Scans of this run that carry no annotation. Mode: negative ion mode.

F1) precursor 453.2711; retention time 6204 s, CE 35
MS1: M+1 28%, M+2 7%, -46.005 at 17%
407.360 1.00 | 435.141 0.04

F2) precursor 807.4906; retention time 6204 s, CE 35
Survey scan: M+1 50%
760.492 1.00 | 293.313 0.78 | 761.402 0.53 | 249.218 0.36 | 275.328 0.33 | 529.258 0.22 | 759.827 0.15 | 511.106 0.12 | 789.465 0.10 | 485.105 0.10 | 253.210 0.09 | 778.414 0.06 | 763.701 0.04 | 513.145 0.04 | 277.311 0.03 | 751.175 0.03 | 235.226 0.02 | 777.551 0.02 | 697.643 0.02 | 775.624 0.02

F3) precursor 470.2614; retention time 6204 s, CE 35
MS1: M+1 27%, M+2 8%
451.472 1.00 | 452.436 0.47 | 407.373 0.45 | 426.350 0.39 | 425.692 0.20 | 389.373 0.20 | 408.435 0.12 | 424.421 0.06 | 440.792 0.05 | 393.012 0.05 | 405.335 0.04 | 454.329 0.04 | 326.188 0.04 | 382.996 0.04 | 427.189 0.04 | 450.266 0.03 | 453.377 0.03 | 330.872 0.03 | 390.789 0.03 | 441.440 0.03 | 381.725 0.03 | 412.371 0.03 | 433.357 0.02 | 384.455 0.02 | 463.453 0.02 | 368.173 0.02

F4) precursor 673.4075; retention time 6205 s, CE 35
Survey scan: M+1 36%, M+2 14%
613.495 1.00 | 655.524 0.54 | 623.468 0.30 | 307.137 0.25 | 597.604 0.19 | 285.158 0.14 | 257.065 0.13 | 343.111 0.12 | 289.082 0.12 | 361.220 0.10 | 247.156 0.10 | 301.184 0.09 | 641.396 0.09 | 270.147 0.08 | 311.163 0.07 | 269.156 0.05 | 628.867 0.05 | 243.085 0.04 | 581.463 0.04 | 624.624 0.04 | 627.316 0.03 | 614.480 0.03 | 317.253 0.03 | 611.497 0.03 | 287.132 0.03 | 319.263 0.03 | 631.488 0.02 | 329.327 0.02 | 241.002 0.02 | 579.436 0.02 | 242.121 0.02 | 538.041 0.02 | 227.070 0.02 | 299.129 0.02

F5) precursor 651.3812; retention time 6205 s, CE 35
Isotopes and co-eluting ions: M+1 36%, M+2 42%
597.386 1.00 | 633.593 0.25 | 615.150 0.23 | 593.613 0.20 | 632.916 0.16 | 607.729 0.13 | 451.659 0.10 | 589.696 0.06 | 605.328 0.06 | 606.639 0.05 | 624.536 0.05 | 589.048 0.05 | 530.820 0.05 | 595.484 0.04 | 547.287 0.04 | 591.519 0.04 | 534.273 0.04 | 634.335 0.03 | 501.709 0.03 | 508.832 0.03 | 503.123 0.03 | 616.163 0.03 | 579.668 0.03 | 549.698 0.03 | 438.298 0.02 | 383.253 0.02

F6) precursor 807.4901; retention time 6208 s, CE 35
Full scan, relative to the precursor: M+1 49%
293.330 1.00 | 760.446 0.89 | 761.268 0.57 | 249.243 0.40 | 275.298 0.30 | 277.303 0.23 | 529.280 0.17 | 513.213 0.16 | 485.196 0.15 | 511.131 0.11 | 247.249 0.07 | 265.296 0.07 | 253.170 0.06 | 761.906 0.05 | 789.590 0.04 | 774.438 0.03 | 235.146 0.03 | 778.384 0.03 | 708.073 0.02 | 578.413 0.02

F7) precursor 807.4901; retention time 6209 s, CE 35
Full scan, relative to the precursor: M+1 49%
293.270 1.00 | 761.230 0.71 | 249.218 0.67 | 762.230 0.30 | 529.308 0.23 | 513.091 0.20 | 294.321 0.20 | 485.250 0.15 | 514.219 0.12 | 511.335 0.10 | 250.265 0.09 | 253.227 0.08 | 265.231 0.06 | 789.541 0.06 | 486.182 0.06 | 791.896 0.04 | 776.759 0.03 | 400.112 0.03 | 235.235 0.03 | 769.485 0.03 | 743.352 0.03 | 555.221 0.03 | 278.274 0.02 | 476.426 0.02 | 501.179 0.02 | 790.851 0.02 | 640.527 0.02

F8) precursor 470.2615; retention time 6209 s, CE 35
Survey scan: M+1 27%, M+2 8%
451.455 1.00 | 407.478 0.65 | 426.375 0.61 | 452.479 0.57 | 408.429 0.26 | 434.529 0.08 | 456.358 0.06 | 395.313 0.06 | 427.319 0.05 | 437.295 0.05 | 391.315 0.05 | 299.352 0.04 | 440.851 0.04 | 397.799 0.04 | 385.388 0.04 | 255.149 0.04 | 441.689 0.03 | 322.028 0.03 | 409.465 0.02 | 324.967 0.02

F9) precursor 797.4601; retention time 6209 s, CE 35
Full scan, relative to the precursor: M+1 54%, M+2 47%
750.516 1.00 | 751.516 0.89 | 761.400 0.24 | 779.217 0.19 | 570.490 0.16 | 760.730 0.15 | 734.151 0.13 | 466.287 0.12 | 519.485 0.09 | 292.015 0.09 | 759.443 0.09 | 752.644 0.08 | 713.585 0.07 | 533.712 0.07 | 396.361 0.07 | 692.864 0.07 | 634.273 0.06 | 743.169 0.05 | 710.498 0.05 | 277.098 0.05 | 605.446 0.05 | 421.394 0.05 | 484.187 0.05 | 643.626 0.05 | 736.916 0.04 | 791.393 0.04 | 754.232 0.04 | 393.696 0.04 | 723.784 0.03 | 687.549 0.03 | 739.636 0.03 | 795.748 0.03 | 389.319 0.03 | 483.555 0.03 | 766.803 0.03 | 490.508 0.02

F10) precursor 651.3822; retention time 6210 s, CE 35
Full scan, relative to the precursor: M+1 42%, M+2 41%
597.466 1.00 | 595.560 0.44 | 633.662 0.38 | 607.135 0.31 | 615.298 0.20 | 634.491 0.18 | 605.467 0.17 | 623.026 0.15 | 615.899 0.12 | 632.570 0.11 | 579.313 0.09 | 547.626 0.09 | 591.736 0.09 | 613.814 0.08 | 566.885 0.07 | 412.223 0.07 | 531.716 0.06 | 313.230 0.06 | 512.269 0.05 | 575.378 0.05 | 612.278 0.04 | 451.526 0.04 | 557.478 0.04 | 189.226 0.04 | 279.073 0.04 | 333.235 0.04 | 398.333 0.03 | 415.240 0.03 | 590.544 0.03 | 549.859 0.03 | 407.714 0.03 | 395.023 0.02 | 396.407 0.02 | 577.523 0.02

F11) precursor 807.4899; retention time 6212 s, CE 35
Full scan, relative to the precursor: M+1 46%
760.393 1.00 | 293.313 0.70 | 761.290 0.66 | 277.301 0.42 | 249.209 0.25 | 513.351 0.25 | 275.326 0.19 | 265.259 0.18 | 247.216 0.15 | 253.168 0.11 | 511.192 0.11 | 485.254 0.10 | 529.304 0.08 | 788.690 0.06 | 235.239 0.06 | 789.714 0.03 | 512.705 0.03 | 763.516 0.03 | 476.010 0.03 | 446.435 0.02 | 323.071 0.02 | 733.198 0.02 | 751.801 0.02 | 273.183 0.02 | 702.545 0.02 | 483.398 0.02

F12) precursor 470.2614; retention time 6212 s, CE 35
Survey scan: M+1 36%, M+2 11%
451.456 1.00 | 426.330 0.48 | 407.395 0.43 | 452.425 0.25 | 408.442 0.21 | 389.472 0.09 | 453.301 0.08 | 456.213 0.05 | 441.423 0.03 | 391.779 0.03 | 455.423 0.03 | 434.190 0.03 | 440.054 0.02 | 424.217 0.02

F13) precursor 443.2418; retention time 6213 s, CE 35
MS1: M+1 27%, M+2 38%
407.383 1.00 | 424.407 0.45 | 425.375 0.44 | 387.424 0.27 | 398.897 0.24 | 381.339 0.15 | 428.383 0.15 | 385.430 0.14 | 371.384 0.11 | 313.348 0.10 | 131.042 0.08 | 238.928 0.08 | 232.841 0.08 | 308.858 0.07 | 417.397 0.07 | 415.005 0.06 | 437.175 0.05 | 370.379 0.05 | 323.224 0.05 | 369.312 0.05 | 397.184 0.05 | 191.177 0.05 | 137.159 0.04 | 274.995 0.04 | 329.401 0.03 | 429.369 0.03 | 353.370 0.03 | 136.109 0.02

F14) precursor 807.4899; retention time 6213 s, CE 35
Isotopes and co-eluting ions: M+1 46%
293.188 1.00 | 513.138 0.89 | 761.290 0.76 | 277.298 0.73 | 249.300 0.62 | 762.309 0.52 | 247.195 0.32 | 275.292 0.31 | 789.773 0.23 | 529.319 0.18 | 250.252 0.18 | 511.131 0.14 | 253.040 0.13 | 760.242 0.12 | 294.150 0.12 | 265.319 0.11 | 790.666 0.11 | 514.290 0.09 | 512.066 0.08 | 235.234 0.07 | 278.312 0.06 | 747.921 0.06 | 709.164 0.06 | 530.299 0.05 | 771.725 0.05 | 771.120 0.05 | 311.048 0.05 | 674.589 0.05 | 764.828 0.05 | 451.296 0.05 | 528.103 0.04 | 744.666 0.04 | 746.249 0.04 | 774.063 0.04 | 713.468 0.04 | 775.597 0.04

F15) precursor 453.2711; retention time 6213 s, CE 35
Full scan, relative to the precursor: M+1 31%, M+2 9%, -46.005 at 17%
408.362 1.00 | 407.556 0.19 | 435.961 0.06

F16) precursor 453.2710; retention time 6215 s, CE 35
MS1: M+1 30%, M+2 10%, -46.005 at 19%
408.363 1.00 | 435.965 0.04

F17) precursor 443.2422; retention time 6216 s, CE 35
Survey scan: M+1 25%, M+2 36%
407.286 1.00 | 399.447 0.41 | 383.056 0.28 | 397.262 0.27 | 425.347 0.22 | 292.979 0.19 | 387.299 0.19 | 382.442 0.09 | 388.899 0.08 | 369.386 0.08 | 380.747 0.08 | 428.399 0.07 | 337.322 0.07 | 353.386 0.06 | 245.085 0.06 | 179.025 0.05 | 255.165 0.05 | 224.872 0.05 | 413.468 0.05 | 423.367 0.04 | 309.305 0.04 | 427.695 0.04 | 327.398 0.03 | 262.901 0.03 | 252.951 0.03 | 210.234 0.03 | 185.144 0.03 | 188.971 0.03 | 358.942 0.03 | 237.139 0.03 | 375.260 0.02 | 357.783 0.02

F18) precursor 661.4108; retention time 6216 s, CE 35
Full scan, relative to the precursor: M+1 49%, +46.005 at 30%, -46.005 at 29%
616.298 1.00 | 558.525 0.32 | 644.070 0.28 | 617.969 0.23 | 618.695 0.23 | 626.427 0.22 | 557.354 0.15 | 390.277 0.11 | 433.329 0.11 | 644.742 0.10 | 598.547 0.10 | 630.456 0.10 | 434.289 0.10 | 597.443 0.09 | 540.379 0.09 | 615.340 0.09 | 421.228 0.08 | 562.733 0.08 | 611.918 0.07 | 389.095 0.07 | 619.912 0.06 | 581.015 0.06 | 376.135 0.06 | 547.526 0.05 | 574.816 0.05 | 459.665 0.05 | 203.073 0.05 | 600.283 0.05 | 538.926 0.04 | 496.403 0.04 | 293.016 0.03 | 518.741 0.02 | 564.309 0.02

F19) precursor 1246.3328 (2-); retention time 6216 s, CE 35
1228.112 1.00 | 580.819 0.62 | 524.519 0.58 | 1083.558 0.29

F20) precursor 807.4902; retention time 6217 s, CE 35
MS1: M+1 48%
277.223 1.00 | 761.840 0.58 | 278.273 0.40 | 293.326 0.34 | 294.283 0.24 | 789.979 0.24 | 762.536 0.22 | 247.271 0.21 | 771.763 0.19 | 530.285 0.16 | 513.149 0.16 | 275.142 0.14 | 253.159 0.14 | 512.269 0.13 | 511.257 0.12 | 265.293 0.12 | 485.697 0.11 | 484.252 0.11 | 639.643 0.10 | 579.637 0.10 | 764.551 0.09 | 688.562 0.08 | 514.305 0.08 | 266.209 0.08 | 683.600 0.08 | 486.368 0.07 | 776.558 0.07 | 637.691 0.06 | 248.304 0.05 | 790.707 0.05 | 583.441 0.05 | 715.588 0.05 | 501.451 0.04 | 653.487 0.03 | 788.165 0.03 | 744.939 0.03

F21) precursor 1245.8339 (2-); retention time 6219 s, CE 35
481.506 1.00 | 1086.160 0.91 | 1202.521 0.53 | 541.281 0.49 | 542.725 0.46 | 988.351 0.38 | 378.485 0.18

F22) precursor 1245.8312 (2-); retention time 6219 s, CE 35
1172.467 1.00 | 979.700 0.92 | 1162.932 0.72 | 542.664 0.43 | 1138.410 0.22

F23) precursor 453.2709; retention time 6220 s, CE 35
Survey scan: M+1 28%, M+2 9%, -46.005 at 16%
408.352 1.00 | 407.360 0.35 | 436.181 0.05 | 435.259 0.03

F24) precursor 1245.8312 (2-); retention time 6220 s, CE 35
1149.255 1.00 | 541.261 0.90 | 421.786 0.77 | 1114.963 0.62 | 1094.307 0.51

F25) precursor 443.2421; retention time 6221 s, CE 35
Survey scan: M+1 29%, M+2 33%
407.471 1.00 | 399.352 0.81 | 425.265 0.47 | 257.140 0.24 | 339.174 0.15 | 346.211 0.15 | 291.331 0.12 | 371.140 0.10 | 318.140 0.09 | 287.346 0.09 | 369.000 0.08 | 243.143 0.07 | 414.261 0.07 | 415.668 0.06 | 167.073 0.06 | 241.087 0.05 | 435.437 0.05 | 229.033 0.04 | 301.318 0.04 | 150.854 0.03 | 389.685 0.03 | 363.431 0.02 | 293.120 0.02 | 295.346 0.02 | 383.433 0.02

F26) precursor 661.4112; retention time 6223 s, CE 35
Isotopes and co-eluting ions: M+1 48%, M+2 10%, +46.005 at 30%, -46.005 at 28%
615.312 1.00 | 596.997 0.55 | 597.633 0.26 | 557.361 0.21 | 579.574 0.14 | 393.357 0.14 | 433.356 0.14 | 617.286 0.11 | 643.586 0.10 | 539.645 0.09 | 618.034 0.06 | 587.711 0.05 | 533.893 0.04 | 601.175 0.04 | 538.747 0.04 | 605.371 0.04 | 337.140 0.04 | 264.100 0.03 | 275.132 0.03 | 630.098 0.03 | 436.759 0.03 | 458.104 0.03 | 235.239 0.02 | 565.836 0.02 | 581.692 0.02 | 625.573 0.02 | 535.938 0.02 | 618.689 0.02

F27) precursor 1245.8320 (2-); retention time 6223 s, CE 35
1065.776 1.00 | 610.026 0.95 | 542.086 0.33 | 1202.290 0.24 | 1101.500 0.15

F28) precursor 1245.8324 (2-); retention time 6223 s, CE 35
1228.910 1.00 | 601.574 0.92 | 1065.430 0.60 | 1052.072 0.58 | 1108.532 0.40 | 437.734 0.37 | 914.049 0.11

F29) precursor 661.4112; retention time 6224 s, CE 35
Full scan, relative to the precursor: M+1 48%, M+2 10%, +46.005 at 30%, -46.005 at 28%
616.433 1.00 | 644.640 0.70 | 618.708 0.38 | 646.567 0.37 | 598.391 0.25 | 558.055 0.24 | 626.469 0.22 | 624.212 0.19 | 547.662 0.18 | 604.517 0.18 | 540.451 0.14 | 617.785 0.13 | 643.032 0.13 | 562.458 0.12 | 590.377 0.11 | 461.096 0.10 | 575.379 0.10 | 578.059 0.09 | 627.393 0.09 | 558.811 0.08 | 489.870 0.08 | 436.476 0.08 | 599.895 0.07 | 312.262 0.07 | 434.515 0.07 | 483.740 0.07 | 366.425 0.07 | 294.035 0.05 | 392.968 0.04 | 655.362 0.03

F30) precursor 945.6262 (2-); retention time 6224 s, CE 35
882.041 1.00 | 928.516 0.72 | 901.282 0.58 | 927.682 0.50 | 916.546 0.27 | 858.171 0.25 | 397.255 0.25 | 623.361 0.20 | 856.509 0.20 | 609.496 0.20 | 557.648 0.14 | 850.952 0.12 | 794.523 0.12 | 729.841 0.12 | 902.391 0.11 | 886.147 0.11 | 778.721 0.10 | 859.869 0.10 | 891.439 0.10 | 578.685 0.07 | 709.797 0.07 | 643.479 0.06 | 914.606 0.05 | 705.997 0.05 | 793.542 0.05 | 845.880 0.05 | 529.458 0.04 | 819.856 0.04 | 899.267 0.03 | 403.514 0.03 | 533.030 0.02

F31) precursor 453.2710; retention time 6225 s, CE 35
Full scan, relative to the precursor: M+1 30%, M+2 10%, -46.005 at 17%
407.362 1.00 | 435.035 0.04

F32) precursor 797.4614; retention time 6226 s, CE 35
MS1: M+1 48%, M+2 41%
751.353 1.00 | 752.108 0.21 | 761.208 0.18 | 429.458 0.13 | 277.280 0.12 | 780.690 0.11 | 443.318 0.11 | 736.925 0.10 | 779.361 0.09 | 556.687 0.09 | 721.770 0.08 | 460.166 0.07 | 712.601 0.07 | 473.105 0.06 | 314.319 0.06 | 484.165 0.06 | 779.980 0.05 | 454.665 0.05 | 667.710 0.05 | 679.461 0.04 | 708.690 0.03 | 735.767 0.03 | 726.478 0.03 | 526.964 0.03 | 705.213 0.03 | 739.896 0.03 | 540.572 0.03 | 742.664 0.03 | 687.414 0.02 | 627.618 0.02

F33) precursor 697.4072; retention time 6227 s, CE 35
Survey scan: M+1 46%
297.221 1.00 | 385.137 0.59 | 665.610 0.32 | 282.052 0.24 | 309.228 0.17 | 269.196 0.16 | 353.222 0.12 | 311.121 0.07 | 281.224 0.04 | 341.135 0.04 | 637.491 0.03 | 329.255 0.03 | 325.194 0.03 | 691.863 0.03 | 283.223 0.03 | 356.924 0.03 | 653.557 0.02 | 271.156 0.02 | 267.191 0.02 | 241.127 0.02

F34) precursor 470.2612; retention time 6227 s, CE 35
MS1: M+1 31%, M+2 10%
427.506 1.00 | 409.422 0.23 | 426.892 0.18 | 453.422 0.18 | 452.544 0.17 | 424.979 0.14 | 435.363 0.09 | 381.262 0.06 | 371.413 0.06 | 455.208 0.05 | 311.052 0.05 | 407.494 0.05 | 397.659 0.04 | 402.706 0.03 | 437.512 0.03 | 382.430 0.02 | 417.102 0.02 | 456.419 0.02

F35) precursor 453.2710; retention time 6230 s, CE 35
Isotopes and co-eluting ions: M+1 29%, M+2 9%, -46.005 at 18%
407.332 1.00 | 435.268 0.03

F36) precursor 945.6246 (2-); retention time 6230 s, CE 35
882.106 1.00 | 928.686 0.51 | 927.696 0.46 | 713.621 0.33 | 901.935 0.23 | 902.919 0.23 | 899.619 0.18 | 806.736 0.14 | 873.283 0.14 | 552.223 0.13 | 503.887 0.10 | 891.825 0.10 | 861.716 0.09 | 914.195 0.06 | 495.650 0.06 | 859.338 0.05 | 635.437 0.05 | 665.616 0.04 | 647.509 0.04

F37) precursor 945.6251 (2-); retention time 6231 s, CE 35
882.086 1.00 | 928.608 0.36 | 903.018 0.25 | 841.227 0.10 | 885.120 0.09 | 929.704 0.09 | 491.614 0.08 | 622.431 0.08 | 718.256 0.06 | 814.570 0.05 | 893.071 0.05 | 665.366 0.04 | 860.101 0.04 | 871.628 0.04 | 926.301 0.03 | 873.246 0.03 | 636.567 0.03 | 536.844 0.03 | 927.450 0.03 | 912.271 0.02

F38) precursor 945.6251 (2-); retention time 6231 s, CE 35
881.047 1.00 | 900.835 0.14 | 927.561 0.13 | 899.532 0.05 | 926.053 0.03 | 700.570 0.03 | 891.701 0.03

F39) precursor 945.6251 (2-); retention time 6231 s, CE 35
928.423 1.00 | 929.088 0.59 | 549.304 0.41 | 873.974 0.38 | 883.039 0.37 | 735.228 0.30 | 892.701 0.20 | 929.855 0.19 | 427.214 0.19 | 873.040 0.16 | 616.783 0.15 | 870.859 0.15 | 634.592 0.14 | 381.204 0.14 | 866.411 0.09 | 848.697 0.09 | 902.999 0.07 | 832.367 0.07

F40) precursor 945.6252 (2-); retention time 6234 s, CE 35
881.923 1.00 | 927.702 0.60 | 926.077 0.43 | 891.544 0.28 | 723.404 0.20 | 902.036 0.15 | 593.633 0.13 | 903.105 0.12 | 928.895 0.11 | 574.721 0.10 | 917.405 0.09 | 592.020 0.09 | 776.145 0.08 | 913.616 0.08 | 899.748 0.07 | 745.325 0.07 | 883.847 0.06 | 844.121 0.06 | 787.461 0.06 | 561.548 0.04

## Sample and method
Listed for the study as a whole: Petroselinum crispum, blank sample
MS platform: LTQ-FT (Thermo Fisher Scientific)
Sample: organism: Petroselinum crispum; tissue: shoot; cultivar: Paramount; treatment: cultivation shelf grown
Study: LC-MS analysis of parsley
